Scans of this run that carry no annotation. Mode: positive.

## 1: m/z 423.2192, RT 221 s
     peak_mz         Int.
     146.897           32
     276.243           34
     310.230           33
     328.272           46
     336.050           33
     362.741           35
     365.161           32
     382.104           43
     389.084           42
     392.012           42
     392.219           32
     392.962           37
     403.210           36
     403.731           47
     404.012           80
     405.068          100
     405.826           61
     406.215           42

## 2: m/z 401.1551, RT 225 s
     peak_mz         Int.
     133.078           26
     145.016           54
     171.122           49
     176.985           26
     206.989           28
     251.132           59
     283.116           27
     301.991           26
     329.142           26
     338.147           30
     340.072           30
     357.137          100
     382.112           35
     383.192           63
     384.026           41
     391.307           25
     397.711           27
     399.336           27

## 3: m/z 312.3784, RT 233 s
     peak_mz         Int.
     115.094            3
     117.081            2
     145.044           71
     146.022            8
     175.086            4
     177.007          100
     178.058           12
     188.032           59
     189.011            7
     206.007            5
     253.084            2
     266.971            2
     275.292            3
     276.985            4
     293.009            2
     294.958            4
     304.782            2

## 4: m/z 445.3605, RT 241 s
     peak_mz         Int.
     133.073          100
     145.019           33
     177.062           69
     189.048           26
     215.075           48
     234.078           38
     251.097           30
     295.103           41
     313.144           26
     339.191           37
     357.194           58
     369.949           35
     401.175           37
     411.065           28
     412.134           39
     426.082           40
     426.869           34
     428.136           60

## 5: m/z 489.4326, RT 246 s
     peak_mz         Int.
     145.054           26
     177.063           75
     189.074           35
     195.171           31
     215.086           45
     239.068           65
     251.091           48
     283.069           33
     295.107           61
     339.143           47
     357.063           19
     383.222           67
     401.208          100
     427.226           20
     445.220           89
     471.189           54
     472.153           34
     473.131           27

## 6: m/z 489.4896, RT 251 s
     peak_mz         Int.
     145.080           64
     177.028           88
     189.078           50
     215.058           46
     221.075           53
     239.026           70
     240.119           35
     283.073           59
     295.077           59
     339.105           88
     357.228           49
     383.116          100
     401.165           77
     427.148           32
     445.262           97
     456.242           37
     471.165           52
     472.497           31

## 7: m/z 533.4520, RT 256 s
     peak_mz         Int.
     177.085           69
     215.109           55
     239.139           50
     251.144           46
     263.235           33
     283.043           30
     295.197           55
     327.178           30
     339.064           37
     353.914           26
     383.136           45
     401.208           39
     445.197          100
     471.184           48
     489.277           65
     515.113           30
     515.318           28
     516.025           30

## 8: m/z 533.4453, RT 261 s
     peak_mz         Int.
     177.143           43
     189.063           71
     221.082           48
     239.064           63
     283.111           86
     333.917           48
     339.124           82
     382.161           53
     383.085           44
     445.214           80
     486.084           47
     489.256           58
     490.102           69
     501.129           58
     514.097          100
     514.964           57
     515.174           79
     516.094           42

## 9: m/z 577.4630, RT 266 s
     peak_mz         Int.
     177.056           58
     178.097           26
     215.042           45
     221.034           26
     239.177           27
     251.011           40
     295.187           27
     339.040           43
     383.172           47
     395.027           31
     427.185           24
     471.199           26
     489.254           72
     509.935           23
     515.273           38
     533.256          100
     558.126           23
     558.982           26

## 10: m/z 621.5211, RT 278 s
     peak_mz         Int.
     260.168           34
     283.117           51
     327.143           44
     337.194           41
     339.131           36
     427.139           33
     496.491           39
     509.835           49
     515.204           37
     533.234           44
     562.214           39
     577.177          100
     581.081           41
     584.115           42
     585.036           43
     601.931           62
     602.341           45
     604.130           39

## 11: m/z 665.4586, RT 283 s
     peak_mz         Int.
     215.065           30
     265.099           25
     283.182           17
     339.191           20
     371.167           19
     384.140           17
     440.961           18
     551.277           28
     552.223           24
     578.223           19
     607.275           18
     608.243           87
     618.016           25
     621.249           72
     631.997           19
     646.158          100
     646.903           23
     647.999           18

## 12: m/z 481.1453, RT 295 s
     peak_mz         Int.
     301.007           38
     302.042           65
     303.008          100
     303.992           43
     319.063           70
     320.037           75
     321.033           28
     326.947           18
     329.021           31
     349.008           18
     432.212           18
     433.062           25
     437.019           19
     445.017           25
     462.205           81
     463.062           50
     464.190           51
     467.399           19

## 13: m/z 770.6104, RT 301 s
     peak_mz         Int.
     327.229            4
     457.218            4
     471.250            4
     515.237            4
     573.959            4
     603.149            5
     648.274            4
     709.292            4
     710.170           10
     725.209            4
     734.002            5
     738.680            5
     750.409            4
     750.885           11
     751.334            4
     752.176            6
     753.355          100
     754.349           20

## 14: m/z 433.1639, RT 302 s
     peak_mz         Int.
     167.097            4
     195.125           43
     196.072            5
     223.102          100
     224.099           10
     249.013            5
     251.077           36
     252.050            6
     269.011            3
     298.977            4
     357.108            4
     385.064            4
     397.099           10
     413.208            4
     414.162            4
     415.146           22
     416.122           10
     417.152            4

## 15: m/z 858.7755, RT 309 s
     peak_mz         Int.
     522.147           21
     687.022           20
     708.900           17
     709.553           26
     714.803           17
     743.973           16
     810.858           19
     812.808           19
     815.129           20
     825.104           25
     826.019           36
     839.304           17
     839.932           39
     840.513           26
     841.105           65
     841.386          100
     842.116           45
     842.386           39

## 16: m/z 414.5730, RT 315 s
     peak_mz         Int.
     154.980           18
     179.053           16
     209.067           18
     218.113           16
     249.010           21
     263.049           16
     275.071           74
     342.199           23
     343.227           83
     344.170           18
     386.001           20
     387.104           22
     395.086           27
     396.257           57
     397.173          100
     398.243           32
     399.229           83
     399.376           23

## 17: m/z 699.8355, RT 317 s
     peak_mz         Int.
     328.137           44
     550.012           84
     580.015           49
     606.647           35
     610.181           36
     632.866           44
     639.121           70
     650.315           48
     659.061           45
     663.940           64
     665.145           65
     666.042           48
     666.484           37
     672.366           52
     676.742           38
     680.074           38
     682.063           80
     682.959          100

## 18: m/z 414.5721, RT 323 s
     peak_mz         Int.
     167.068           28
     199.908           20
     275.067           32
     300.996           30
     354.078           50
     368.200           18
     371.999           22
     386.170           20
     387.105          100
     388.038           24
     394.993           19
     395.275           72
     396.185           67
     396.363           32
     397.074           46
     397.321           19
     398.119           48
     412.491           18

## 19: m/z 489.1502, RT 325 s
     peak_mz         Int.
     209.995           19
     270.946           17
     279.141           19
     344.178           29
     356.984           23
     367.156           34
     368.115           18
     428.089           17
     429.088          100
     453.936           22
     468.878           24
     469.134           20
     469.455           18
     470.090           71
     471.198           58
     471.955           59
     472.178           41
     473.055           38

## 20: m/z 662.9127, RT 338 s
     peak_mz         Int.
     341.020           79
     342.037           14
     343.028          100
     344.012           15

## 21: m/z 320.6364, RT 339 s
     peak_mz         Int.
     261.019          100
     261.955            9
     263.048            5
     272.021            4
     272.990            7
     276.973            3
     301.015           65
     302.016           24
     303.027            7
     303.997            7

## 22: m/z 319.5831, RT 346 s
     peak_mz         Int.
     260.076            3
     261.004          100
     263.027            6
     271.962            5
     273.027            8
     287.088            2
     291.003            3
     301.012           96
     302.020           22
     303.032            4
     304.014           15

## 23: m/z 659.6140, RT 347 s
     peak_mz         Int.
     338.956           12
     340.053            5
     340.991          100
     342.025            6
     343.046           40
     494.018            3
     500.959            3
     567.237            4
     573.005            3
     621.991            3
     623.018            3
     625.096            3
     640.051           11
     640.371            5
     641.038           12
     642.127            4
     643.021            4
     649.380            3

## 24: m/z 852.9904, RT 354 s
     peak_mz         Int.
     380.272            2
     398.317           23
     399.326            6
     560.331            2
     561.375            3
     706.414          100
     707.349           43
     708.367           11

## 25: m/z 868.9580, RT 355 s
     peak_mz         Int.
     369.209            2
     398.324           69
     399.348           14
     400.371            5
     560.371            7
     561.369            5
     706.390           99
     706.906            3
     707.367           25
     707.531           13
     707.934            2
     708.342           10
     722.392          100
     723.359           43
     724.118            5
     724.492            8
     843.334            3
     866.446            2

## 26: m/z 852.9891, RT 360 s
     peak_mz         Int.
     380.347            4
     398.322           25
     399.309            5
     560.359            4
     706.431          100
     707.366           42
     708.410           11

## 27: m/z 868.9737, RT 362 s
     peak_mz         Int.
     366.379            2
     380.396            5
     398.310           23
     399.292            6
     560.300            4
     561.248            2
     706.415           95
     707.405           44
     708.411           15
     722.418          100
     723.399           54
     724.383            8

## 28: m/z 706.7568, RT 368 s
     peak_mz         Int.
     301.013            3
     380.372            6
     387.013            6
     398.332           42
     399.321           12
     560.334          100
     561.330           34
     562.353           10
     653.915            3
     671.936            3
     688.004            3
     688.375            4
     688.969            5
     689.918           10
     704.373            7

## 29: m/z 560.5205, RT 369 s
     peak_mz         Int.
     171.085            3
     301.036            2
     380.344           13
     381.424            2
     384.275            2
     398.316          100
     399.286           26
     414.135            2
     441.231            2
     515.163            2
     519.086            7
     525.128            4
     534.481            2
     541.961            2
     542.318            7
     543.012            2
     543.998            3
     544.228            2

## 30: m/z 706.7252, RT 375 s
     peak_mz         Int.
     380.255            5
     381.315            4
     398.309           47
     399.315           10
     558.347            4
     560.311          100
     561.345           36
     562.302            6
     618.900            2
     619.904            2
     643.890            2
     661.931            5
     662.928            3
     674.359            4
     687.954            5
     688.740            2
     688.928            3
     704.334            9

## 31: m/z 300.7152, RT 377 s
     peak_mz         Int.
     215.085            3
     239.996            3
     240.982           25
     242.014           27
     242.994           26
     245.247            3
     255.098            4
     255.960           12
     256.963            8
     258.037            9
     263.191            3
     271.046           98
     272.000          100
     273.006           33
     281.150            4
     282.988           35
     285.003            6
     286.053            3

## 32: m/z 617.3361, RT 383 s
     peak_mz         Int.
     253.176            3
     334.044            3
     547.050           38
     548.057           14
     549.061            3
     557.053            6
     572.199            3
     575.035          100
     576.040           24
     581.801            3
     585.134            4
     589.089            5
     598.024            5
     598.959            2
     599.213            4
     599.964           11
     600.987            7
     601.260            3

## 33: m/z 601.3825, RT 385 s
     peak_mz         Int.
     202.964           14
     451.209           14
     472.097           19
     526.336           15
     527.145           12
     531.068           18
     541.186           31
     542.200           16
     555.904           16
     559.008          100
     566.150           13
     570.138           25
     573.105           12
     582.085           14
     583.097           36
     584.053           30
     584.490           12
     585.039           20

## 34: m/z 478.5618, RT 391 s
     peak_mz         Int.
     380.340          100
     381.321           28
     382.283            5
     398.309           46
     399.296           15
     400.337            3

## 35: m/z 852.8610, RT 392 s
     peak_mz         Int.
     380.385            2
     398.295           23
     399.365            7
     560.339            4
     706.413          100
     707.391           44
     708.439            9

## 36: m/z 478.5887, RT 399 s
     peak_mz         Int.
     172.115            2
     367.899            4
     380.299          100
     381.292           17
     382.141            3
     382.395            4
     398.305           51
     399.319           15
     400.337            7
     405.094            3
     417.214            3
     433.038            4
     442.189            3
     443.172            3
     459.121            5
     460.129            9
     461.082            8
     462.173            5

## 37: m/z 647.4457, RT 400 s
     peak_mz         Int.
     500.300            9
     557.308           22
     558.301            6
     575.281            7
     585.256           11
     586.285            6
     601.347           17
     602.352            6
     603.255          100
     604.225           30
     605.264            5
     611.326            6
     612.203            5
     619.277           15
     620.320            6
     629.262           65
     630.251           27
     631.208            4

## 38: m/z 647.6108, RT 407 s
     peak_mz         Int.
     500.248            7
     506.218            5
     557.319           32
     558.284            9
     575.228            8
     576.255            5
     585.237           16
     601.370           15
     602.328           10
     603.294          100
     604.246           35
     605.138            6
     611.302           10
     612.276            7
     619.275           16
     629.273           77
     630.285           23
     631.212            5

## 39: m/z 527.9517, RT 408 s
     peak_mz         Int.
     285.018            5
     355.138           11
     365.159            4
     367.149            6
     395.115            4
     398.294            4
     423.199            6
     439.195            5
     441.197          100
     442.188           11
     457.186           19
     458.149            6
     491.324            4
     492.133            8
     506.491            5
     508.056            4
     509.181           42
     510.175            5

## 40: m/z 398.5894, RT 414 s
     peak_mz         Int.
     119.080           28
     126.123           17
     141.148           22
     145.022           22
     156.968           53
     161.053           40
     173.139           21
     197.054           24
     210.240           26
     211.155           27
     251.058           49
     253.136           71
     327.238          100
     368.237           31
     380.171           23
     381.313           55
     382.291           38
     383.264           86

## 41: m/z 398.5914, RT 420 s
     peak_mz         Int.
     126.080           28
     142.090           21
     143.134           17
     145.105           46
     147.101           23
     157.068           60
     159.136           25
     171.109           24
     185.060           24
     197.092           43
     211.119           24
     225.137           19
     253.146           51
     327.225          100
     328.256           17
     382.313           60
     383.300           60
     396.299           25

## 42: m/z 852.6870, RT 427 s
     peak_mz         Int.
     398.346           32
     399.266            3
     560.186            4
     561.335            3
     693.959            3
     706.395          100
     707.368           34
     707.479            5
     708.373            9
     777.089            4
     788.898            3
     804.374            3
     804.709            4
     806.043            3
     814.053            4
     817.082            4
     832.065            4
     833.936            4

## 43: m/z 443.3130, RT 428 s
     peak_mz         Int.
     149.057            2
     164.108           49
     165.105            7
     175.026            3
     202.055            3
     233.193            7
     243.252            2
     259.178            3
     261.151          100
     262.152           16
     305.155            8
     306.137            3
     319.133            4
     423.220            3
     424.242            3
     425.278            4
     428.179            8
     429.286            3

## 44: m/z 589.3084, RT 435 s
     peak_mz         Int.
     209.099           13
     294.064           12
     322.169           39
     393.220           48
     403.209           17
     409.255           13
     505.942           13
     506.201           22
     529.933           21
     531.042          100
     543.968           15
     547.104           12
     557.193           21
     558.334           20
     570.191           35
     571.046           20
     572.206           19
     573.031           63

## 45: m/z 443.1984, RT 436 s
     peak_mz         Int.
     149.114            3
     164.116           48
     165.121            5
     175.114            2
     190.126            2
     202.084            4
     233.195           10
     234.192            3
     259.193            4
     261.153          100
     262.163           16
     305.144            9
     319.235            2
     423.209            4
     428.284            7

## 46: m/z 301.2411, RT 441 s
     peak_mz         Int.
     240.969            3
     242.027           12
     243.010           28
     243.993            6
     245.037            4
     258.080            5
     272.001          100
     273.002           46
     274.115            3

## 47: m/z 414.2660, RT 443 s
     peak_mz         Int.
     150.155           29
     151.108            6
     185.147            6
     204.176           10
     206.115            6
     208.954            7
     257.028            6
     271.152            8
     283.027            6
     371.046            8
     382.218           26
     382.318            7
     383.312            9
     395.231           27
     396.198          100
     397.100           25
     398.408            6
     412.249           13

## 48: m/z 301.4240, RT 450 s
     peak_mz         Int.
     119.053           10
     130.991           13
     161.147           11
     201.084           16
     227.126           20
     228.093            9
     232.060            9
     241.953           14
     243.036           24
     243.975           12
     244.966           15
     255.054           12
     257.961           12
     265.104           11
     271.991          100
     272.980           53
     273.154           10
     283.125           19

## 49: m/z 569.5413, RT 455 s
     peak_mz         Int.
     353.164           14
     354.111            4
     509.269          100
     510.235           31
     511.252            4

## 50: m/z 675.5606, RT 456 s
     peak_mz         Int.
     528.281           11
     585.263           28
     586.362            8
     603.339            5
     604.391            5
     613.340           18
     614.252            9
     629.318           17
     630.356            6
     631.311          100
     632.275           34
     633.267            9
     639.306            9
     647.370           18
     655.949            7
     657.322           80
     658.304           31
     659.345           11

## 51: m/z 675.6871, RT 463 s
     peak_mz         Int.
     528.305            6
     585.317           19
     586.339            9
     603.313            6
     613.304           12
     629.334           13
     630.341            6
     631.294          100
     632.291           36
     633.348            6
     639.347            6
     640.321            6
     647.346           11
     648.305            5
     656.123            6
     657.322           57
     658.292           18
     659.300            4

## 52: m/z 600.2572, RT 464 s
     peak_mz         Int.
     304.997           28
     350.022           19
     352.057           43
     368.062           75
     378.992           21
     436.119          100
     514.013           20
     528.265           21
     529.039           19
     541.242           20
     556.125           31
     557.070           48
     581.054           68
     581.266           20
     582.014           71
     582.174           19
     583.104           56
     591.739           24

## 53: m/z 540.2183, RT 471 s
     peak_mz         Int.
     303.042           30
     341.087          100
     367.054           94
     393.092           48
     407.264           58
     451.186           30
     452.155           62
     481.060           83
     482.993           27
     494.160           58
     495.141           37
     495.978           35
     498.113           50
     505.258           31
     520.966           30
     521.209           37
     522.069           27
     522.329           50

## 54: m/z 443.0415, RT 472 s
     peak_mz         Int.
     165.104            7
     261.146           14
     310.144            9
     313.135            8
     338.226            8
     365.230           19
     371.147            8
     383.170           12
     395.228            8
     405.268           28
     407.226           12
     417.923            9
     423.274          100
     423.918            9
     424.239           35
     425.196           45
     426.045           10
     426.231            9

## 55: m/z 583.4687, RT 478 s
     peak_mz         Int.
     353.185           12
     509.260          100
     510.266           29
     511.278            6
     565.198            3

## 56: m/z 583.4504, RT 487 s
     peak_mz         Int.
     353.104           14
     449.274           24
     495.148           12
     509.320           58
     510.256           15
     514.106           11
     523.094           12
     534.998           18
     536.065            9
     541.045          100
     542.095           36
     543.080           16
     550.051           17
     555.039           10
     564.149           18
     565.006           65
     566.023           26
     566.969           45

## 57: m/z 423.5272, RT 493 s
     peak_mz         Int.
     173.172           12
     223.103           31
     241.081           15
     251.142            9
     277.090           21
     295.108          100
     297.139           10
     351.092           83
     361.225           31
     369.115           63
     370.080           28
     387.165           13
     403.201           13
     404.324           15
     405.172           30
     406.184           11
     407.257           19
     413.022           11

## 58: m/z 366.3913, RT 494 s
     peak_mz         Int.
     197.149           45
     263.209           45
     275.086           51
     294.161           41
     306.031          100
     307.004           32
     321.005           39
     325.328           69
     331.289           31
     334.051           26
     336.286          100
     337.023           30
     337.217           41
     342.961           27
     347.277           82
     348.180           36
     349.114           40
     353.961           36

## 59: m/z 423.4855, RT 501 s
     peak_mz         Int.
     215.082           15
     223.137           19
     267.081           25
     307.209           14
     323.158           14
     324.306           53
     337.040           19
     351.201           20
     361.200           19
     363.202           43
     377.236           22
     381.116           34
     387.210           42
     395.205           40
     404.040           16
     405.227          100
     406.200           28
     407.207           50

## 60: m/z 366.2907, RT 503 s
     peak_mz         Int.
     181.025           29
     203.025           29
     244.200           40
     247.004           25
     306.994           29
     308.235           43
     309.137           26
     319.276           44
     321.324           27
     328.189           26
     330.124           26
     337.139           31
     343.390           48
     346.128           40
     347.201          100
     349.175           41
     351.033           27
     351.999           31

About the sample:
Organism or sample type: Fungi
Acquired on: amaZon X
Preparation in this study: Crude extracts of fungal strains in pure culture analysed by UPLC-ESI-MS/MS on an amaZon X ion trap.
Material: crude extract of pure fungal culture
Method: UPLC-ESI-MS/MS, amaZon X
Setting: root endosphere isolate
Project: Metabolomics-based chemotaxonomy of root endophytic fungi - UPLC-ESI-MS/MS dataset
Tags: Endophytes, Fungi
